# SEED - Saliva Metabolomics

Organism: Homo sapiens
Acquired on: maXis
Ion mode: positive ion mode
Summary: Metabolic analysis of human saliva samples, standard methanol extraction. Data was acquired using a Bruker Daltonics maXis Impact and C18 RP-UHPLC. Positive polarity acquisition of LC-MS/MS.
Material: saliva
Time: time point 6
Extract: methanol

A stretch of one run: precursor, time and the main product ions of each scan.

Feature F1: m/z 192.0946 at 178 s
[106.061, 9]|[107.069, 12]|[108.076, 19]|[122.056, 3]|[123.056, 2]|[131.068, 2]|
[132.074, 3]|[134.055, 27]|[135.040, 3]|[139.057, 3]|[148.070, 3]|[149.078, 20]|
[150.086, 56]|[151.089, 4]|[164.064, 6]|[174.086, 7]|[181.066, 16]|[192.095, 100]

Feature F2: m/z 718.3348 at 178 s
[70.063, 52]|[115.082, 31]|[127.082, 51]|[155.076, 60]|[157.092, 28]|[167.075, 53]|
[185.086, 40]|[226.110, 100]|[244.121, 29]|[266.139, 68]|[283.129, 43]|[284.150, 50]|
[365.130, 37]|[383.142, 44]|[482.207, 57]|[500.216, 30]|[502.268, 42]|[613.293, 30]

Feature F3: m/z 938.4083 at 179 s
[127.077, 62]|[155.069, 100]|[226.101, 56]|[252.115, 34]|[297.133, 17]|[354.149, 26]|
[380.198, 17]|[786.022, 40]|[786.354, 47]|[786.691, 30]|[884.730, 35]|[885.064, 50]|
[885.399, 40]|[885.731, 22]|[899.895, 25]|[900.143, 28]|[900.394, 20]|[938.409, 89]

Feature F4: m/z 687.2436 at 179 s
[133.051, 19]|[136.065, 100]|[137.069, 10]|[231.044, 9]|[248.069, 28]|[249.140, 87]|
[250.143, 14]|[251.084, 17]|[277.133, 62]|[278.137, 11]|[279.076, 33]|[392.150, 6]|
[393.109, 7]|[411.119, 34]|[412.121, 7]|[440.183, 7]|[555.201, 10]|[687.243, 11]

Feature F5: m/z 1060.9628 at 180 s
[70.059, 24]|[127.078, 56]|[155.070, 100]|[226.101, 55]|[244.111, 29]|[252.117, 30]|
[283.117, 30]|[354.150, 33]|[411.119, 23]|[451.233, 23]|[687.243, 71]|[786.017, 32]|
[786.356, 31]|[786.691, 24]|[884.730, 27]|[885.059, 31]|[885.396, 24]|[1060.964, 78]

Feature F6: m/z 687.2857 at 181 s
[86.095, 5]|[133.059, 17]|[136.073, 100]|[137.076, 10]|[226.115, 6]|[231.057, 8]|
[248.084, 24]|[249.156, 75]|[250.159, 12]|[251.099, 16]|[277.150, 46]|[278.153, 8]|
[279.093, 27]|[411.144, 23]|[412.146, 5]|[440.210, 5]|[555.234, 7]|[687.284, 8]

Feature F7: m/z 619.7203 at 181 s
[70.065, 51]|[84.044, 21]|[101.069, 19]|[115.085, 31]|[141.100, 34]|[155.079, 21]|
[157.095, 27]|[169.094, 31]|[195.110, 17]|[198.120, 26]|[226.115, 100]|[243.141, 21]|
[283.135, 29]|[323.167, 19]|[337.144, 19]|[341.178, 19]|[354.170, 25]|[380.190, 18]

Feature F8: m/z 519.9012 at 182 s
[110.070, 27]|[115.084, 12]|[120.079, 26]|[129.100, 27]|[133.059, 19]|[136.073, 100]|
[137.076, 13]|[213.120, 15]|[310.171, 28]|[319.168, 12]|[422.210, 11]|[427.703, 11]|
[436.211, 22]|[436.713, 16]|[503.228, 13]|[503.740, 38]|[504.243, 22]|[517.741, 15]

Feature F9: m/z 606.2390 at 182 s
[70.067, 94]|[84.046, 29]|[86.099, 64]|[101.074, 28]|[115.090, 52]|[126.058, 29]|
[127.090, 65]|[141.106, 56]|[155.085, 51]|[157.101, 31]|[169.101, 50]|[195.118, 27]|
[226.124, 100]|[243.151, 33]|[266.157, 27]|[283.145, 40]|[354.184, 29]|[593.334, 29]

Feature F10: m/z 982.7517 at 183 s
[147.080, 13]|[155.085, 9]|[226.125, 34]|[243.150, 10]|[244.136, 100]|[245.138, 13]|
[297.165, 12]|[354.186, 29]|[451.240, 32]|[694.364, 17]|[747.398, 10]|[786.102, 10]|
[786.435, 16]|[786.765, 13]|[884.820, 17]|[885.152, 25]|[885.485, 17]|[885.822, 10]

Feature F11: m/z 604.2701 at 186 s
[86.097, 10]|[133.061, 34]|[136.075, 100]|[137.079, 11]|[185.055, 7]|[202.081, 6]|
[213.051, 10]|[230.077, 9]|[231.061, 28]|[248.087, 26]|[249.159, 7]|[251.101, 8]|
[279.096, 15]|[303.144, 20]|[320.170, 5]|[328.660, 7]|[493.249, 7]|[521.247, 19]

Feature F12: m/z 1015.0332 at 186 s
[127.086, 14]|[155.081, 33]|[244.128, 16]|[252.134, 14]|[349.186, 7]|[365.145, 11]|
[451.266, 10]|[478.227, 5]|[548.319, 21]|[549.322, 6]|[694.387, 5]|[791.437, 22]|
[792.441, 8]|[888.370, 9]|[937.495, 16]|[937.997, 13]|[938.495, 8]|[1015.033, 100]
